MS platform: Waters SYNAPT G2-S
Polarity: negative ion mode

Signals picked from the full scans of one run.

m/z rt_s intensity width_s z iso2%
535.047 436 4.3e2 29 - -
302.139 436 3.4e2 9 - -
376.994 436 3.2e2 6 - -
304.067 436 2.9e2 7 - -
281.138 436 2.7e2 36 - -
290.142 437 1.2e3 11 - -
381.973 437 6.5e2 7 - -
316.123 437 3.2e2 13 - -
226.144 438 3.3e3 5 - -
413.179 438 3.0e3 4 - -
243.160 438 1.3e3 9 - -
252.160 438 1.1e3 7 - -
311.221 438 2.8e2 10 - -
391.174 438 2.7e2 17 - -
343.070 438 2.7e2 12 - -
311.185 439 8.4e2 7 - -
481.172 439 4.4e2 8 - -
400.084 439 4.0e2 9 - -
500.221 439 3.1e2 15 - -
295.119 439 2.7e2 12 - -
349.037 441 1.3e3 7 - -
954.431 441 3.8e2 47 - -
296.185 441 2.7e2 6 - -
325.200 442 3.6e2 8 - -
624.315 442 3.4e2 7 - -
391.187 442 3.2e2 5 - -
379.210 442 3.1e2 15 - -
392.992 442 2.7e2 6 - -
329.104 443 8.0e2 8 - -
365.194 443 7.8e2 8 - -
353.102 443 3.0e2 5 - -
561.250 443 2.7e2 4 - -
309.100 444 2.1e3 11 - -
227.129 444 1.6e3 4 - -
313.110 444 7.8e2 8 - -
353.194 444 7.6e2 5 - -
268.036 444 6.4e2 5 - -
555.039 444 5.1e2 41 - -
358.133 444 4.7e2 8 - -
403.189 444 3.2e2 5 - -
